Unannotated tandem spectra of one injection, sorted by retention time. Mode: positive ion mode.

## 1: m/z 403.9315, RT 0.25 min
mass Int.
358.0524 45
313.8834 39
290.8650 36
283.8753 100
272.8494 36
271.9786 39
269.9769 38
257.9154 37
256.8510 39
253.8649 62

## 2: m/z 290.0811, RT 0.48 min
mass Int.
290.0837 100
200.0430 26
196.9470 4
191.0385 13
185.9133 4
174.0150 19
173.0103 20
155.9037 4
144.0028 5
143.0018 9

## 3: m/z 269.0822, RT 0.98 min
mass Int.
223.0610 13
207.0319 5
137.0633 100
136.0608 74

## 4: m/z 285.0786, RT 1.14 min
mass Int.
239.0334 100
238.9646 8
226.9623 23
224.9852 14
220.9241 6
197.0281 10
153.0595 10
152.0575 6
136.9296 19
98.9855 6

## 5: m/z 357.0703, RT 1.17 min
mass Int.
357.0682 100
311.0492 7
310.9963 8
298.9843 11
269.0396 15
268.9953 40
266.9999 8
264.9932 7
258.9858 12
203.0496 19

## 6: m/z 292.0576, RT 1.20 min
mass Int.
250.8826 25
234.0503 17
234.0143 90
204.0073 23
190.0298 22
188.9838 100
188.0109 41
175.9751 14
160.9906 20
158.9710 53

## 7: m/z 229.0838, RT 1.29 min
mass Int.
212.0581 6
211.1242 8
201.0619 11
199.0439 5
187.9860 13
183.0495 54
182.9711 47
181.0328 15
153.0026 6
136.9297 100

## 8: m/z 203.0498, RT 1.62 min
mass Int.
203.0515 100
175.0446 11
157.1333 17
157.0954 20
157.0332 90
132.1012 22
129.0699 7
129.0021 26
115.1101 6
86.0977 14

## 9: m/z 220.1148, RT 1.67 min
mass Int.
220.1144 72
205.1575 100
204.1440 4
202.1024 4
184.0941 4
174.1292 4
174.0133 11
173.0098 4
161.9606 3
132.1007 4

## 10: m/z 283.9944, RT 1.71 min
mass Int.
283.9966 9
242.9604 10
238.9585 9
237.9216 11
210.9336 12
196.9536 7
183.9078 8
165.9008 11
155.0802 30
152.0554 100

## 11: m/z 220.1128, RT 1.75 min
mass Int.
205.1584 100
204.1465 5
202.1075 12
184.0961 7
174.1310 4
174.0146 15
173.0122 7
161.9614 4
131.9505 4
90.0553 4

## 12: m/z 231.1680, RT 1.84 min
mass Int.
231.1702 37
191.0232 5
185.0911 3
173.0112 100
171.1000 5
143.0003 22
129.0539 4
127.0232 3
86.0966 12
84.9600 23

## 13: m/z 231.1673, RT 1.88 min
mass Int.
231.1700 60
191.0212 5
185.0549 7
173.0113 100
171.1001 5
143.0007 19
129.0542 4
127.0237 4
86.0973 20
84.9605 17

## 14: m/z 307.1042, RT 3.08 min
mass Int.
289.1128 5
288.9698 4
265.0933 15
261.0751 12
249.0293 4
220.1769 5
219.0513 14
191.0263 8
173.0115 100
84.9600 5

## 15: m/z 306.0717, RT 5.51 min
mass Int.
248.0286 29
247.8725 31
233.0104 34
229.8711 32
219.1722 100
218.0197 67
202.9960 28
188.9843 50
188.0101 41
172.9883 28

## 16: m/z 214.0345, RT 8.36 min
mass Int.
196.0524 14
195.9258 10
185.9009 8
173.0118 95
165.8990 8
158.0264 100
140.9991 68
137.9640 13
127.0246 9
84.9600 14

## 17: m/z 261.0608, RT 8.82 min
mass Int.
225.0258 7
215.0742 29
203.0557 6
197.0938 33
191.0238 6
175.0481 7
173.1174 11
173.0125 100
157.0323 18
84.9573 7

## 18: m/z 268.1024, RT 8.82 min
mass Int.
251.0362 8
250.1250 8
226.1160 6
222.1470 8
222.0789 4
204.1145 5
195.1084 7
179.9963 3
136.0602 100
74.0600 3

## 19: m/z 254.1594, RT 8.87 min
mass Int.
254.1602 48
235.9425 46
209.9651 38
198.1217 27
195.9483 41
195.9126 71
183.9117 41
165.9004 100
158.9732 30
157.9995 27

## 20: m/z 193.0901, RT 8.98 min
mass Int.
175.1485 28
175.0902 32
151.9547 22
147.9781 18
147.0580 44
146.9975 39
146.9722 100
135.1141 16
135.0751 15
118.9447 19

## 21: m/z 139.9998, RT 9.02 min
mass Int.
140.0020 23
122.0329 4
116.9835 5
98.9753 100

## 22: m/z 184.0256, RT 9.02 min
mass Int.
166.0125 2
165.8989 3
161.0135 4
156.0480 2
155.0453 3
143.0343 5
143.0004 100
142.9607 7
125.9847 3
84.9597 30

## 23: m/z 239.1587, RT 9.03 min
mass Int.
239.1611 100
221.0836 16
197.9341 10
197.0809 11
197.0720 7
193.9310 9
193.0443 17
183.1139 7
181.0551 8
165.0104 7

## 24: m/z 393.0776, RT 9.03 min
mass Int.
393.0798 100
305.1237 40
246.9107 51
220.8893 4

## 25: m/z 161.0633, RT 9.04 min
mass Int.
159.0066 36
152.0581 35
143.0041 86
138.0544 25
128.9644 32
119.0873 81
115.0256 100
114.9455 26
98.9752 100
89.0606 60

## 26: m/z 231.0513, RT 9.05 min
mass Int.
231.0524 3
191.0182 3
189.9906 3
173.0116 100
171.1007 2
143.0025 20
84.9605 20
72.0820 12

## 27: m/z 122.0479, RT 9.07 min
mass Int.
104.0714 61
104.0628 23
99.0353 30
98.9762 100
81.0332 10
78.0240 30
59.0515 43

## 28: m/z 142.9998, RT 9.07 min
mass Int.
143.0009 63
126.0525 5
125.0973 3
98.9844 2
98.9749 10
84.9605 100

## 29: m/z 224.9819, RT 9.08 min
mass Int.
224.9841 45
209.0307 17
183.0989 5
178.9917 5
166.9578 5
154.9463 5
151.0383 5
136.9305 100
123.0039 6
118.9181 6

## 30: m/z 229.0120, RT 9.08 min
mass Int.
211.1088 7
211.0468 10
187.9816 8
183.1124 21
183.0472 18
182.9697 36
171.1123 22
154.9352 6
136.9307 100
116.0701 9

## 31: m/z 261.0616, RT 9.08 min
mass Int.
203.0444 4
197.1066 12
191.0184 8
173.0099 100
168.9319 6
157.0133 5
84.9608 13

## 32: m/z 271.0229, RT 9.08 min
mass Int.
229.2141 14
229.1079 4
229.0914 28
224.9849 100
201.0647 9
197.0244 8
183.0473 38
183.0163 4
181.0346 5
136.9306 63

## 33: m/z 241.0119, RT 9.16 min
mass Int.
223.0605 15
213.0754 9
201.0608 8
199.9722 10
199.0706 32
197.0719 9
195.0373 10
194.9705 100
183.0474 38
136.9303 85

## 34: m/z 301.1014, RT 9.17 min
mass Int.
285.0425 15
255.1223 8
255.0651 100
254.9919 13
209.0574 9
209.0078 7
203.0553 14
194.9705 9
166.9445 8
136.9330 7

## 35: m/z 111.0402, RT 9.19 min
mass Int.
111.0419 100
93.0688 3
90.0280 2
83.0860 1
82.9870 1
81.0716 1
79.0236 1
69.9975 1
69.0712 19
55.0561 2

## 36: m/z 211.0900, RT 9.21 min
mass Int.
193.1607 19
182.0703 100
169.0629 93
167.0594 19
163.0382 17
158.9946 52
141.0990 20
141.0263 20
138.0417 32
105.0357 21

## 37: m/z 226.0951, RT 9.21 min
mass Int.
219.0212 13
210.0314 31
184.9806 12
184.8885 14
182.0706 100
168.0518 13
158.9981 24
143.9577 23
138.0424 23
136.9293 13

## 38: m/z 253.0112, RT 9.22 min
mass Int.
235.0109 19
209.0211 16
207.0536 14
207.0411 15
207.0260 27
197.1083 31
194.9748 100
194.9390 36
164.9711 16
136.9295 51

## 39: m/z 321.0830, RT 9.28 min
mass Int.
321.0867 73
303.1271 15
293.0829 6
275.0804 100
261.1223 5
233.0777 3
201.0053 14
144.9739 2

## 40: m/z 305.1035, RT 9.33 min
mass Int.
287.0873 36
259.2390 62
259.1041 25
259.0468 66
256.0996 43
231.0276 35
189.1245 97
189.0213 100
155.0158 41
146.0878 30

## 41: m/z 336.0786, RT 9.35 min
mass Int.
290.0404 34
262.0043 22
225.9556 23
215.9731 48
208.0613 19
197.9601 100
188.0078 30
185.9648 26
169.9638 33
159.9443 23

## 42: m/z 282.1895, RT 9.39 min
mass Int.
266.0205 94
240.9668 34
236.9528 100
236.0790 44
236.0203 67
219.1354 64
194.9760 50
190.9877 83
190.0004 40
164.9108 83

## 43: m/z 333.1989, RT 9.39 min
mass Int.
333.2003 100
315.1935 6
315.1809 9
297.1834 29
273.1724 8
245.0933 8
231.1714 5
188.1258 98
171.1124 15
157.0351 5

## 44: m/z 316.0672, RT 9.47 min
mass Int.
282.0517 15
275.0405 27
271.0344 100
270.0587 30
229.0212 11
227.0097 11
224.0568 22
223.0617 12
213.9691 22
198.0296 13

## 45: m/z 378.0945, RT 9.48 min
mass Int.
337.0576 22
332.0655 23
304.0197 38
276.0642 20
255.9989 100
215.9662 52
201.9898 44
185.9574 48
177.9900 44
169.9657 25

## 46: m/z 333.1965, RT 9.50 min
mass Int.
333.2006 100
315.1885 18
297.1793 21
273.1819 8
251.1710 6
231.1636 5
188.1271 91
174.1090 5
171.1119 6
86.0972 4

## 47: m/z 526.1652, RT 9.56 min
mass Int.
378.0219 74
360.0150 30
311.9871 9
299.9883 11
290.0439 18
289.0039 10
287.9953 17
277.0006 16
275.9919 100
215.9735 9

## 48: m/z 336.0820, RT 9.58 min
mass Int.
290.0445 38
225.9513 23
215.9675 22
197.9580 100
188.0139 28
186.9672 21
185.9561 29
181.9696 20
169.9654 53
159.9464 34

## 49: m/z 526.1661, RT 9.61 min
mass Int.
452.0998 12
378.0228 55
360.0143 42
350.0678 12
311.9939 19
288.9961 15
287.9942 15
276.9960 11
275.9907 100
271.9981 11

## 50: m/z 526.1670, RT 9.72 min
mass Int.
378.0226 55
360.0138 26
311.9900 9
302.0086 8
290.0443 10
287.9910 19
277.0007 8
275.9921 100
272.0000 11
215.9713 9

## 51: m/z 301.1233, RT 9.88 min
mass Int.
301.1268 100
285.0490 12
283.0609 9
273.0836 3
255.1435 5
255.0640 22
255.0084 4
254.9970 3
213.2159 3
158.1190 3

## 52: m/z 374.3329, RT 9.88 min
mass Int.
358.0674 100
356.0709 7
316.0736 20
288.0103 7
270.0249 7
269.9974 45
268.9911 29
256.1116 12
130.1579 48
73.0491 7

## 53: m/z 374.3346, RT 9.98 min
mass Int.
358.0675 100
357.0708 6
356.0660 6
316.0670 6
269.9968 30
268.9971 18
267.9980 14
256.1076 6
130.1588 44
73.0472 7

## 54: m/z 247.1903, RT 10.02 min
mass Int.
247.1905 100
229.1057 10
206.0268 12
188.9811 33
188.0129 19
160.9503 12
159.0311 10
158.9715 25
87.1012 13
86.0979 19

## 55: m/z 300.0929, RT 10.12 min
mass Int.
284.0455 34
282.0567 6
239.1492 73
209.9640 9
165.9002 9
138.0669 5
137.0713 5
137.0589 6
136.0621 100
133.0865 12

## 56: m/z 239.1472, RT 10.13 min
mass Int.
195.1250 9
177.1130 21
151.0993 10
133.0873 100
89.0617 66

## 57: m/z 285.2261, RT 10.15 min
mass Int.
240.1509 100
239.1467 21
178.1142 3
134.0897 4
133.0857 6

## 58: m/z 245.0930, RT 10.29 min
mass Int.
245.0931 45
227.1792 4
199.1806 15
199.0806 5
197.0915 100
181.0914 3
157.0332 9
132.0988 8
128.9995 3
86.0978 58

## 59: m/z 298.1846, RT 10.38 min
mass Int.
282.0533 100
266.0163 9
253.1288 21
207.1172 4
163.0399 6
145.0260 3
136.0618 68

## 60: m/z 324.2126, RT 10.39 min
mass Int.
324.2118 100
306.1176 3
278.0992 14
236.2019 4
205.0905 4
202.1067 24
166.0850 3
158.9741 3
149.0219 4
145.0480 4

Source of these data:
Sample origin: Aspergillus sydowii
MS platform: TripleTOF 5600
Run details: method: TripleTOF 5600+ positive, Phenyl-Hexyl nanoLC; time: 4 days; strain: EXF-12860; material: culture supernatant; treatment: 5.13 M NaCl
Study: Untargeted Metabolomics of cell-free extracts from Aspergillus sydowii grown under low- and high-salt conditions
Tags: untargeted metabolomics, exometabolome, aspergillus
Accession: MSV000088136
